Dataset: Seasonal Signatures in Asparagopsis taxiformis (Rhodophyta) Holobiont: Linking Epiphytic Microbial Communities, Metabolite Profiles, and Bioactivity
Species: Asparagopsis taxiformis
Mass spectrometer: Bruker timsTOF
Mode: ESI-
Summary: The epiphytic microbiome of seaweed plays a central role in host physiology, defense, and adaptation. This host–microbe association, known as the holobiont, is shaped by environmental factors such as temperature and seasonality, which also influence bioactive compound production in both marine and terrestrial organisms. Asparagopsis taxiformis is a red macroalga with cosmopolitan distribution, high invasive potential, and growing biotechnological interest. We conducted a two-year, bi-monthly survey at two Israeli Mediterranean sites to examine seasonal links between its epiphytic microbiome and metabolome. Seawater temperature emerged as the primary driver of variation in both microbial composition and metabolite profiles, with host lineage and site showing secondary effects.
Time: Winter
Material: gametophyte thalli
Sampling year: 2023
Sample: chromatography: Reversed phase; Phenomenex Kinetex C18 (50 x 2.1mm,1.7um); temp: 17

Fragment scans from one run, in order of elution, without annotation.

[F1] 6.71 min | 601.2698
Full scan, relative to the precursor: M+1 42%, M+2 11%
MZ: 157.085 299.045 357.135 601.274
Abundance: 117 141 117 999

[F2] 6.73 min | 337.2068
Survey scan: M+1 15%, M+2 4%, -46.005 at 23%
MZ: 319.200 337.206
Abundance: 98 999

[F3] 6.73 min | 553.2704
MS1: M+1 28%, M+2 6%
MZ: 267.023 553.270
Abundance: 96 999

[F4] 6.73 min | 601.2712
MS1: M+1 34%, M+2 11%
MZ: 601.271
Abundance: 999

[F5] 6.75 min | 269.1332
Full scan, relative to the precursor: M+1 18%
MZ: 269.131 269.211 269.633
Abundance: 999 558 500

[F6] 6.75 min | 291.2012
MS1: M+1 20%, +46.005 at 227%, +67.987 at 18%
MZ: 291.203
Abundance: 999

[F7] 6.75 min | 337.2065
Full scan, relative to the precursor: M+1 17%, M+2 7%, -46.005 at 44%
MZ: 337.207
Abundance: 999

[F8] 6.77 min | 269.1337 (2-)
MZ: 188.942 221.192 223.208 269.134 441.307 442.142 442.306 443.323
Abundance: 45 37 221 999 150 38 97 50

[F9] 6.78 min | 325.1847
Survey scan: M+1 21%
MZ: 263.137 325.184
Abundance: 199 999

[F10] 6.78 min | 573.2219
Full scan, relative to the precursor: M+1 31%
MZ: 174.978 249.018 299.043 390.907
Abundance: 265 245 999 423

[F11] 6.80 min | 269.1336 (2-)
MZ: 204.915 223.207 224.212 269.133 270.643 271.136 271.645 431.453 441.309 443.318
Abundance: 51 120 50 999 244 130 50 50 82 76

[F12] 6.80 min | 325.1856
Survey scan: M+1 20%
MZ: 325.186
Abundance: 999

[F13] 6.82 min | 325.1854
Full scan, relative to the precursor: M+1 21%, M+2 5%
MZ: 197.027 325.186
Abundance: 96 999

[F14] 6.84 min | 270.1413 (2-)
MZ: 162.959 188.941 206.948 223.208 228.932 270.140 441.314 443.323 450.491 468.569
Abundance: 28 85 29 29 43 999 41 129 43 29

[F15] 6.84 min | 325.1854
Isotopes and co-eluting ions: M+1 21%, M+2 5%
MZ: 217.622 325.184
Abundance: 70 999

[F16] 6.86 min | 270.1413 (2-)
MZ: 167.119 188.939 201.624 228.934 270.141 423.071 443.322 444.324
Abundance: 19 113 29 35 999 27 119 42

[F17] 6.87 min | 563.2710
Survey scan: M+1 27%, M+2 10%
MZ: 271.143 299.050 311.161 311.169 563.271
Abundance: 113 127 146 138 999

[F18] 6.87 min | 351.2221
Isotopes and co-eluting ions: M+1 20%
MZ: 351.223
Abundance: 999

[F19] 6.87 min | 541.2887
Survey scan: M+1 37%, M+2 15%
MZ: 312.174 461.330 462.335
Abundance: 94 999 236

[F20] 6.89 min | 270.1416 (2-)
MZ: 188.940 193.056 206.946 228.933 270.141 271.644 273.194 443.319 444.323 445.328
Abundance: 96 38 38 71 999 60 38 199 44 30

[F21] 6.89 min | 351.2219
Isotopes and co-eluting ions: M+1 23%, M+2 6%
MZ: 188.938 351.223
Abundance: 27 999

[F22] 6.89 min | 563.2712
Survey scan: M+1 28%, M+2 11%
MZ: 311.166 563.273
Abundance: 163 999

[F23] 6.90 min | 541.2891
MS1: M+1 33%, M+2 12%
MZ: 164.034 461.330 461.371 462.335 500.813
Abundance: 100 999 100 232 124

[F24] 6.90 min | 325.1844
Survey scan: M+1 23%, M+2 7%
MZ: 188.937 325.186
Abundance: 62 999

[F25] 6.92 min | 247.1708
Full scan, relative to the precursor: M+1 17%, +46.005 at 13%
MZ: 188.941
Abundance: 999

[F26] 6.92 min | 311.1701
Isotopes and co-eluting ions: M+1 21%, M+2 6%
MZ: 183.012 311.170
Abundance: 150 999

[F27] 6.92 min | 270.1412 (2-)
MZ: 188.941 206.950 228.933 248.861 270.142 443.323 444.329
Abundance: 108 40 46 24 999 120 38

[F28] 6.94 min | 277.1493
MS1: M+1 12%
MZ: 276.143 277.151
Abundance: 640 999

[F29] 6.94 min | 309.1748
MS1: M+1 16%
MZ: 188.940 277.148 309.173
Abundance: 137 151 999

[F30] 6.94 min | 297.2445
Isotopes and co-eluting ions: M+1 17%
MZ: 183.139 297.244
Abundance: 999 528
